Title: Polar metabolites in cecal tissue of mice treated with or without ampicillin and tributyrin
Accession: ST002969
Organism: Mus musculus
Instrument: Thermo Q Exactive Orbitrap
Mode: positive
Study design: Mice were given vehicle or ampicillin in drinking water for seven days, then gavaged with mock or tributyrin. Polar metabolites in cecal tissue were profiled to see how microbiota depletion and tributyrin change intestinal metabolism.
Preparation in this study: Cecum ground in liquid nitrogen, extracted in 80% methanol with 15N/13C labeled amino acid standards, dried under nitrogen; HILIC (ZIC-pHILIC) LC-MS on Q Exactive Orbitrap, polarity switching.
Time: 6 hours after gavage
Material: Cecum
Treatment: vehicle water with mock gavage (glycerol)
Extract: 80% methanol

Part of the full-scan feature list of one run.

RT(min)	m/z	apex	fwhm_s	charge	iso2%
16.80	109.028	6.2e4	17	-	-
16.80	454.816	6.1e4	21	-	-
16.86	205.082	9.8e4	15	-	-
16.89	264.071	6.2e4	19	-	-
16.89	278.087	5.8e4	36	-	-
16.92	243.158	8.7e4	23	-	-
16.93	562.155	1.4e5	15	1	-
16.93	684.256	7.6e4	17	1	9
16.93	689.211	6.8e4	15	1	8
16.96	72.985	1.4e5	15	-	-
16.96	333.165	7.3e4	17	-	-
16.96	159.076	6.1e4	17	-	-
16.99	167.093	5.6e5	167	-	-
16.99	132.102	2.9e5	82	-	-
16.99	261.037	5.9e4	19	-	-
16.99	631.150	8.9e4	15	1	-
17.02	329.098	5.6e5	17	1	-
17.02	202.647	1.0e5	17	2	-
17.02	166.086	8.4e4	228	-	-
17.02	298.187	7.8e4	23	-	-
17.05	100.076	4.6e5	12	-	-
17.05	273.037	5.9e4	15	-	-
17.05	205.155	5.5e4	31	-	-
17.05	275.076	5.5e4	15	-	-
17.06	708.359	2.0e5	23	2	-
17.06	708.108	1.4e5	21	2	-
17.12	233.124	1.3e5	17	-	-
17.15	191.066	1.4e5	17	-	-
17.15	484.117	2.6e5	17	1	7
17.15	529.987	1.2e5	15	1	4
17.15	545.959	6.5e4	17	1	10
17.15	455.090	5.5e4	15	1	-
17.19	441.111	6.0e4	15	1	-
17.21	244.191	1.5e5	180	-	-
17.21	72.985	1.5e5	23	-	-
17.21	338.342	7.7e4	168	-	-
17.24	291.130	4.6e5	15	1	-
17.24	405.009	3.0e5	15	1	-
17.24	146.980	1.8e5	94	-	-
17.24	289.114	1.2e5	17	-	-
17.24	102.055	1.1e5	8	-	-
17.24	290.146	1.1e5	19	-	-
17.24	333.086	8.6e4	71	-	-
17.24	262.139	7.8e4	17	-	-
17.24	304.161	7.8e4	15	-	-
17.25	589.044	2.7e5	19	1	4
17.25	611.026	6.9e4	19	1	-
17.25	627.000	6.2e4	19	1	11
17.25	665.039	5.4e4	17	1	-
17.27	422.036	3.1e5	15	1	-
17.28	584.089	6.0e5	15	1	5
17.28	439.156	2.5e5	27	1	5
17.28	605.018	1.5e5	17	1	9
17.28	567.062	8.6e4	17	1	-
17.28	809.011	6.7e4	13	1	10
17.28	655.276	6.2e4	19	1	-
17.31	768.067	1.2e5	13	1	6
17.31	526.118	5.6e4	11	1	-
17.34	104.107	3.9e5	21	1	-
17.34	188.128	9.9e4	183	-	-
17.34	244.082	8.1e4	15	-	-
17.34	213.094	6.1e4	31	-	-
17.34	621.319	1.2e5	35	-	-
17.34	621.194	9.5e4	31	-	-
17.37	135.101	4.4e5	193	-	-
17.37	152.056	3.9e5	17	-	-
17.37	386.047	1.9e5	19	-	-
17.37	402.021	1.3e5	17	-	-
17.37	228.050	7.5e4	15	-	-
17.37	276.155	5.5e4	19	-	-
17.38	727.123	4.2e5	13	1	6
17.38	710.078	4.1e5	29	1	-
17.38	709.792	3.1e5	31	1	-
17.38	828.089	2.2e5	29	1	-
17.38	710.364	2.0e5	27	-	-
17.38	828.423	1.6e5	29	-	-
17.38	621.444	1.2e5	27	-	-
17.38	749.105	1.1e5	15	1	7
17.38	621.569	9.5e4	27	-	-
17.38	575.153	8.7e4	17	1	-
17.38	765.079	5.3e4	13	1	-
17.40	188.115	4.0e5	15	-	-
17.41	709.935	4.7e5	29	-	-
17.41	710.507	1.1e5	27	-	-
17.41	828.590	1.0e5	27	-	-
17.41	827.755	6.6e4	29	-	-
17.41	621.695	6.5e4	29	-	-
17.41	828.757	5.7e4	25	-	-
17.43	188.139	1.9e5	19	1	-
17.43	375.224	1.2e5	15	-	-
17.44	710.221	2.9e5	29	-	-
17.44	828.256	2.0e5	29	-	-
17.44	709.649	1.3e5	29	1	-
17.50	372.545	1.2e5	15	2	-
17.50	328.593	5.5e4	12	-	-
17.50	654.186	2.9e5	15	1	11
17.50	827.922	1.5e5	29	-	-
17.50	640.208	7.2e4	25	1	-
17.53	427.095	2.4e5	15	-	-
17.53	228.196	1.0e5	170	-	-
17.54	744.082	6.2e5	15	1	7
17.54	465.051	8.1e4	15	1	13
17.56	100.075	4.6e5	23	-	-
17.56	243.074	1.4e5	31	-	-
17.56	319.113	1.2e5	15	-	-
17.56	177.051	8.2e4	14	-	-
17.57	449.077	9.1e4	15	1	11
17.59	261.037	1.9e5	19	-	-
17.59	102.055	1.3e5	80	-	-
17.59	278.063	9.8e4	15	-	-
17.59	298.993	7.6e4	17	-	-
17.59	375.115	7.5e4	14	-	-
17.59	247.178	6.8e4	19	-	-
17.59	243.026	6.5e4	17	-	-
17.60	443.181	5.5e4	14	1	-
17.63	104.107	4.5e5	21	1	-
17.63	123.594	3.6e5	19	-	-
17.66	319.150	2.4e5	21	-	-
17.69	100.076	4.1e5	8	-	-
17.69	283.019	1.2e5	15	-	-
17.69	236.113	6.7e4	186	-	-
17.72	189.135	3.1e5	25	1	-
17.72	153.033	5.4e4	67	-	-
17.76	61.040	3.8e5	167	-	-
17.76	142.948	1.9e5	41	-	-
17.76	72.985	1.7e5	39	-	-
17.76	309.165	1.2e5	44	-	-
17.79	349.160	9.7e4	17	-	-
17.82	187.000	9.1e4	19	-	-
17.82	290.098	7.1e4	15	-	-
17.82	203.007	5.8e4	43	-	-
17.85	358.061	9.7e4	44	-	-
17.85	376.171	7.9e4	17	-	-
17.86	655.170	9.5e4	15	1	11
17.88	100.076	4.1e5	29	-	-
17.88	158.922	1.9e5	40	-	-
17.88	167.013	1.2e5	86	-	-
17.88	329.038	1.1e5	17	-	-
17.88	263.087	7.5e4	15	-	-
17.92	291.082	1.4e5	16	-	-
17.92	283.601	8.6e4	12	-	-
17.92	313.064	6.9e4	16	-	-
17.92	537.099	6.0e5	15	2	-
17.95	114.077	1.3e5	40	-	-
17.95	142.086	6.7e4	176	-	-
17.95	645.131	8.6e4	15	1	13
17.98	104.107	3.3e5	8	-	-
17.98	151.035	2.8e5	90	-	-
17.98	203.139	8.0e4	12	-	-
18.01	90.055	7.1e5	19	1	-
18.01	144.982	4.0e5	80	-	-
18.01	149.082	2.7e5	191	-	-
18.01	173.128	1.7e5	12	-	-
18.01	260.148	9.9e4	23	-	-
18.01	98.096	9.4e4	17	-	-
18.05	340.081	7.5e4	12	-	-
18.05	144.927	6.0e4	14	-	-
18.08	104.107	4.3e5	26	-	-
18.08	234.077	3.3e5	59	1	-
18.08	61.053	1.7e5	45	-	-
18.08	72.986	1.5e5	6	-	-
18.08	372.216	1.1e5	13	-	-
18.08	192.142	1.1e5	23	-	-
18.08	116.107	7.4e4	184	-	-
18.08	315.158	5.8e4	59	-	-
18.11	130.086	3.5e5	174	1	-
18.11	271.143	3.0e5	29	-	-
18.11	61.059	1.8e5	45	-	-
18.11	295.999	1.5e5	13	-	-
18.11	84.081	1.4e5	32	-	-
18.11	58.065	8.5e4	18	-	-
18.11	297.996	5.3e4	17	-	-
18.12	657.122	1.2e5	9	1	-
18.14	175.144	2.6e5	17	1	-
18.14	72.985	1.7e5	22	-	-
18.14	232.165	6.5e4	20	-	-
18.15	444.031	1.1e5	17	-	-
18.15	590.089	6.8e4	13	-	-
18.15	695.079	6.7e4	11	1	-
18.17	90.055	7.0e5	22	-	-
18.17	144.102	6.3e5	20	1	-
18.17	147.113	1.2e5	20	-	-
18.17	273.653	1.0e5	11	-	-
18.17	162.125	6.4e4	15	-	-
18.18	471.218	4.6e5	11	1	6
18.18	673.097	2.8e5	13	1	16
18.18	697.062	2.4e5	9	1	42
18.18	462.194	6.7e4	13	-	-
18.18	732.377	5.6e4	6	-	-
18.20	346.047	8.1e4	11	-	-
18.21	714.726	1.1e5	17	-	-
18.21	798.863	8.2e4	15	-	-
18.21	799.047	7.5e4	18	-	-
18.21	655.109	7.1e4	13	1	-
18.21	782.328	6.7e4	22	1	-
18.23	277.095	2.9e5	18	1	-
18.23	84.044	1.4e5	34	-	-
18.24	711.052	1.9e5	13	1	29
18.24	714.894	6.6e4	5	-	-
18.26	100.075	3.9e5	5	1	-
18.27	538.127	1.2e5	15	-	-
18.27	550.126	7.7e4	17	1	-
18.27	749.009	7.4e4	9	1	34
18.29	209.069	3.0e5	13	1	9
18.30	509.174	1.4e5	7	1	-
18.30	862.957	5.5e4	11	1	-
18.32	199.084	1.0e5	13	-	-
18.33	764.981	2.9e5	13	1	45
18.33	695.104	8.9e4	15	1	30
18.33	714.558	7.8e4	28	-	-
18.33	783.960	5.4e4	7	2	-
18.35	278.572	2.0e5	15	2	-
18.35	222.029	1.1e5	13	-	-
18.35	156.042	7.3e4	42	-	-
18.36	714.642	7.5e4	28	-	-
18.39	232.040	2.5e5	34	-	-
18.39	146.165	8.3e4	22	-	-
18.39	556.137	6.4e5	15	1	9
18.39	802.938	2.7e5	11	1	46
18.42	594.094	6.8e4	15	1	20
18.51	212.852	9.4e4	32	-	-
18.55	133.097	6.7e5	29	1	-
18.55	116.070	6.0e5	74	1	-
18.55	174.886	2.3e5	14	-	-
18.55	212.842	1.7e5	15	-	-
18.55	174.896	1.3e5	51	-	-
18.55	151.035	1.2e5	33	-	-
18.55	152.022	7.6e4	40	-	-
18.58	79.990	3.9e5	33	-	-
18.58	115.086	1.5e5	44	-	-
18.58	316.803	8.1e4	19	-	-
18.58	576.700	9.0e4	25	-	-
18.58	676.656	6.8e4	23	-	-
18.61	234.840	1.9e5	21	-	-
18.61	206.886	7.6e4	21	-	-
18.62	514.700	7.0e4	25	1	55
18.64	260.837	1.7e5	21	-	-
18.64	262.852	8.3e4	17	-	-
18.65	638.700	6.4e4	25	1	58
18.67	90.055	5.7e5	12	-	-
18.67	138.919	5.2e5	23	-	-
18.67	276.831	5.0e5	19	-	-
18.67	100.075	4.1e5	14	-	-
18.67	314.787	2.6e5	17	-	-
18.67	376.788	2.0e5	21	-	-
18.67	180.871	1.7e5	21	-	-
18.67	278.830	1.5e5	21	-	-
18.67	338.832	1.0e5	17	-	-
18.67	98.926	1.0e5	25	-	-
18.67	334.012	9.6e4	33	-	-
18.67	198.923	8.4e4	37	-	-
18.67	378.786	8.3e4	16	-	-
18.67	316.785	8.1e4	19	-	-
18.67	210.089	7.3e4	35	-	-
18.67	360.793	6.5e4	17	-	-
18.67	262.835	6.0e4	21	-	-
18.68	476.744	9.2e4	23	-	-
18.71	243.981	2.0e5	31	-	-
18.71	332.162	9.9e4	50	-	-
18.71	140.918	7.9e4	23	-	-
18.74	72.985	1.5e5	14	-	-
18.77	360.814	8.2e4	14	-	-
18.80	216.868	5.2e5	12	-	-
18.80	244.863	2.0e5	14	-	-
18.80	298.813	1.8e5	14	-	-
18.80	260.858	1.8e5	12	-	-
18.80	246.878	1.4e5	12	-	-
18.80	218.866	1.3e5	12	-	-
18.80	300.829	7.6e4	14	-	-
18.80	300.811	5.8e4	14	-	-
18.80	246.861	5.5e4	12	-	-
18.84	190.912	1.4e5	12	-	-
18.84	284.855	1.0e5	12	-	-
18.84	158.922	5.7e4	15	-	-
18.87	80.954	4.4e5	17	-	-
18.87	158.165	4.0e5	37	1	-
18.87	228.889	2.8e5	12	-	-
18.87	282.839	2.7e5	10	-	-
18.87	122.945	1.9e5	15	-	-
18.87	230.904	1.9e5	13	-	-
18.87	72.985	1.6e5	15	-	-
18.87	202.892	1.3e5	12	-	-
18.87	244.884	1.1e5	13	-	-
18.87	344.840	9.5e4	10	-	-
18.87	312.850	6.3e4	10	-	-
18.90	106.950	3.7e5	17	-	-
18.90	266.866	3.1e5	12	-	-
18.90	268.881	1.9e5	12	-	-
18.90	296.876	1.0e5	12	-	-
18.90	328.866	9.2e4	13	-	-
18.93	105.042	2.2e5	10	-	-
18.93	334.853	7.9e4	12	-	-
18.93	180.904	6.5e4	15	-	-
18.96	250.892	5.9e5	15	-	-
18.96	214.930	4.9e5	15	-	-
18.96	212.915	4.6e5	15	-	-
18.96	252.907	3.9e5	15	-	-
18.96	312.892	2.3e5	13	-	-
18.96	280.902	2.1e5	15	-	-
18.96	242.925	1.6e5	15	-	-
18.96	268.902	1.3e5	15	-	-
18.96	174.938	9.3e4	15	-	-
18.96	186.918	8.1e4	15	-	-
18.96	348.889	7.7e4	13	-	-
18.96	146.943	6.9e4	13	-	-
18.96	296.897	6.8e4	15	-	-
18.96	350.848	6.1e4	12	-	-
18.96	306.858	5.7e4	10	-	-
19.00	334.874	1.6e5	13	-	-
19.00	318.879	1.6e5	13	-	-
19.00	228.910	1.5e5	13	-	-
19.00	290.884	1.1e5	13	-	-
19.00	396.874	5.8e4	12	-	-
19.03	130.969	2.2e5	10	-	-
19.03	320.895	7.2e4	13	-	-
19.03	502.838	5.4e4	15	-	-
19.06	105.042	3.0e5	23	1	-
19.06	142.948	1.6e5	33	-	-
19.06	280.923	1.3e5	19	-	-
19.06	342.898	5.7e4	17	-	-
19.09	264.928	6.5e5	19	1	-
19.09	226.951	6.2e5	19	1	-
19.09	106.971	4.9e5	25	-	-
19.09	318.900	4.3e5	19	-	-
19.09	302.905	3.9e5	17	-	-
19.09	100.075	3.7e5	13	-	-
19.09	212.936	3.0e5	19	-	-
19.09	332.916	1.8e5	15	-	-
19.09	380.900	1.7e5	17	-	-
19.09	228.007	1.0e5	17	-	-
19.09	370.892	8.9e4	15	-	-
19.09	348.910	8.5e4	19	-	-
19.09	208.938	7.6e4	19	-	-
19.09	402.882	6.8e4	21	-	-
19.09	358.918	5.8e4	17	-	-
19.09	386.887	5.7e4	15	-	-
19.12	296.918	6.6e5	19	-	-
19.12	274.910	3.6e5	17	-	-
19.12	252.928	3.0e5	19	-	-
19.12	304.921	2.1e5	17	-	-
19.12	340.882	9.9e4	19	-	-
19.12	212.033	9.3e4	17	-	-
19.12	104.008	8.1e4	27	-	-
19.12	258.941	8.0e4	21	-	-
19.12	157.083	7.5e4	17	-	-
19.12	169.980	7.5e4	11	-	-
19.12	149.117	6.3e4	171	-	-
19.12	147.998	6.2e4	19	-	-
19.12	364.905	5.9e4	17	-	-
19.12	126.055	5.8e4	60	-	-
19.13	486.864	1.3e5	19	-	-
19.13	570.847	1.0e5	31	1	-
19.13	464.883	8.5e4	19	1	-
19.13	548.865	7.0e4	19	-	-
19.13	448.862	6.8e4	29	-	-
19.13	508.847	6.6e4	31	-	-
19.13	468.891	6.6e4	19	1	-
19.13	438.880	6.4e4	13	1	-
19.13	632.847	6.1e4	31	-	-
19.13	476.857	5.8e4	29	-	-
19.16	274.936	7.1e4	21	-	-
19.16	446.846	1.3e5	29	1	-
19.16	464.081	7.7e4	17	1	-
19.16	592.829	5.8e4	31	-	-
19.16	506.867	5.3e4	29	-	-
19.19	84.081	6.2e5	19	1	-
19.19	132.003	2.9e5	23	-	-
19.19	191.077	2.5e5	17	-	-
19.19	169.095	2.5e5	17	-	-
19.19	191.102	1.6e5	23	-	-
19.19	101.107	1.0e5	35	-	-
19.19	129.102	9.0e4	23	-	-
19.19	302.064	8.9e4	19	-	-
19.19	136.048	6.3e4	21	-	-
19.19	140.068	6.0e4	23	-	-
19.22	155.127	1.9e5	17	-	-
19.23	654.829	6.6e4	31	1	-
19.25	151.035	9.8e4	19	-	-
19.26	676.811	5.5e4	29	-	-
19.28	189.135	2.5e5	17	1	-
19.28	72.985	1.8e5	23	-	-
19.28	216.066	7.1e4	15	-	-
19.32	165.087	1.4e5	73	-	-
19.35	70.065	1.4e5	15	-	-
19.35	261.121	6.6e4	37	-	-
19.35	58.065	6.1e4	10	-	-
19.35	316.188	5.6e4	29	-	-
19.41	86.060	3.3e5	17	-	-
19.44	100.075	3.9e5	12	-	-
19.48	177.123	1.1e5	29	-	-
19.48	158.092	8.8e4	31	-	-
19.51	139.098	2.1e5	140	-	-
19.54	83.060	2.3e5	54	-	-
19.54	72.986	1.4e5	12	-	-
19.54	130.097	8.8e4	33	-	-
19.61	176.116	4.6e5	31	-	-
19.61	104.107	2.4e5	20	-	-
19.61	219.109	1.9e5	21	-	-
19.61	197.101	1.8e5	31	-	-
19.61	128.070	1.6e5	480	-	-
